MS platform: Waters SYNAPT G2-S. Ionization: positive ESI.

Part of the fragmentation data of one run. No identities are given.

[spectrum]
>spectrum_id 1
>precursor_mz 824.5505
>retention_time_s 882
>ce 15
110.072 : 56 | 120.081 : 65 | 129.103 : 100 | 273.060 : 55 | 499.563 : 68 |
553.245 : 65 | 665.772 : 61 | 749.688 : 60 | 756.017 : 91 | 770.738 : 62 |
778.574 : 55 | 797.086 : 58 | 799.799 : 64 | 803.982 : 67 | 807.275 : 71 |
812.207 : 56 | 817.207 : 57 | 822.431 : 74

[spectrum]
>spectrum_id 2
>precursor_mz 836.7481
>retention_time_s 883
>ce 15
110.070 : 38 | 129.101 : 79 | 398.318 : 49 | 567.554 : 38 | 643.611 : 36 |
747.996 : 36 | 764.523 : 43 | 777.024 : 43 | 790.912 : 57 | 795.144 : 75 |
810.352 : 37 | 816.244 : 47 | 817.182 : 47 | 824.834 : 38 | 830.049 : 49 |
830.425 : 100 | 832.008 : 61 | 833.844 : 44

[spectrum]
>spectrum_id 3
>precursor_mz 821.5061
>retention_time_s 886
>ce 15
110.073 : 48 | 120.082 : 53 | 126.055 : 44 | 129.102 : 100 | 136.074 : 66 |
185.092 : 46 | 692.900 : 64 | 706.507 : 52 | 747.512 : 52 | 751.769 : 44 |
767.827 : 50 | 774.272 : 76 | 780.113 : 57 | 800.705 : 57 | 809.707 : 66 |
810.626 : 80 | 813.652 : 90 | 814.929 : 58

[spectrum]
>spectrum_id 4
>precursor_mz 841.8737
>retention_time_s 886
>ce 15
110.070 : 100 | 120.081 : 69 | 129.102 : 62 | 497.813 : 58 | 779.004 : 76 |
791.106 : 52 | 792.404 : 44 | 795.772 : 58 | 796.222 : 53 | 798.420 : 53 |
798.642 : 51 | 801.414 : 57 | 805.382 : 43 | 805.406 : 64 | 811.786 : 50 |
833.897 : 92 | 839.962 : 94 | 839.991 : 88

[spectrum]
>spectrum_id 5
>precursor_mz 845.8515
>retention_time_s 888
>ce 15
129.102 : 43 | 697.375 : 55 | 738.421 : 100 | 743.787 : 42 | 764.172 : 56 |
766.727 : 50 | 790.522 : 49 | 791.775 : 45 | 802.679 : 73 | 810.579 : 45 |
813.052 : 74 | 817.401 : 58 | 823.664 : 42 | 829.327 : 86 | 834.425 : 49 |
835.865 : 54 | 839.547 : 49 | 843.928 : 52

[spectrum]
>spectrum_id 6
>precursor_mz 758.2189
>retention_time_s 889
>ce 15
147.066 : 22 | 149.045 : 9 | 171.865 : 8 | 207.032 : 9 | 221.084 : 21 |
267.001 : 10 | 281.050 : 100 | 282.048 : 10 | 282.057 : 7 | 326.964 : 11 |
341.017 : 32 | 342.020 : 9 | 355.067 : 13 | 415.034 : 10 | 416.034 : 7 |
429.085 : 10 | 479.468 : 12 | 503.104 : 9

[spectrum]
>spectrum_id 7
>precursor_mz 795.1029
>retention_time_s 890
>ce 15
110.070 : 50 | 129.102 : 73 | 312.224 : 45 | 559.620 : 50 | 678.755 : 55 |
723.753 : 47 | 734.649 : 100 | 737.581 : 66 | 740.155 : 56 | 757.765 : 46 |
766.054 : 50 | 773.233 : 48 | 773.634 : 56 | 787.426 : 96 | 788.435 : 71 |
790.383 : 46 | 791.199 : 62 | 792.902 : 64

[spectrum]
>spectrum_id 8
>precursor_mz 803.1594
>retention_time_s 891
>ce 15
120.081 : 67 | 129.102 : 98 | 251.204 : 57 | 378.193 : 44 | 420.764 : 69 |
590.280 : 46 | 600.072 : 43 | 611.854 : 49 | 635.883 : 45 | 715.207 : 51 |
721.728 : 100 | 751.909 : 43 | 752.316 : 76 | 764.950 : 44 | 784.700 : 50 |
799.643 : 81 | 799.896 : 84 | 801.190 : 72

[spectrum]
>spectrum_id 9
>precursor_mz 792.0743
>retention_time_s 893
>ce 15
100.119 : 65 | 175.193 : 59 | 209.107 : 64 | 215.023 : 71 | 244.830 : 54 |
316.935 : 55 | 324.332 : 77 | 352.379 : 98 | 413.503 : 54 | 502.735 : 59 |
660.614 : 56 | 680.408 : 71 | 756.963 : 56 | 777.621 : 58 | 779.684 : 88 |
783.991 : 66 | 792.067 : 100 | 792.082 : 75

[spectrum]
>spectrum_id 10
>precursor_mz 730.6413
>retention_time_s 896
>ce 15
102.056 : 52 | 116.069 : 50 | 120.081 : 58 | 129.102 : 88 | 136.077 : 81 |
162.099 : 57 | 213.090 : 51 | 221.129 : 58 | 444.727 : 57 | 623.074 : 59 |
628.361 : 58 | 637.096 : 49 | 657.247 : 64 | 665.601 : 100 | 681.346 : 56 |
692.271 : 54 | 704.880 : 90 | 726.550 : 48

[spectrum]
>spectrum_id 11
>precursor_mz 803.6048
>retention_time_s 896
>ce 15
120.080 : 54 | 129.102 : 66 | 136.074 : 50 | 648.029 : 46 | 715.856 : 57 |
737.066 : 75 | 740.116 : 55 | 761.275 : 51 | 767.213 : 45 | 768.766 : 43 |
770.061 : 100 | 772.941 : 47 | 780.417 : 43 | 793.434 : 47 | 798.371 : 53 |
798.723 : 43 | 800.012 : 47 | 801.952 : 75

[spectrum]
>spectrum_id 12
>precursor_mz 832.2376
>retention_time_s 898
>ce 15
110.071 : 10 | 120.081 : 10 | 147.066 : 15 | 207.033 : 14 | 221.081 : 21 |
221.086 : 26 | 266.996 : 26 | 281.046 : 26 | 281.053 : 33 | 282.050 : 20 |
326.964 : 16 | 341.017 : 24 | 355.068 : 100 | 356.068 : 26 | 415.039 : 11 |
429.082 : 11 | 795.647 : 10 | 832.230 : 13
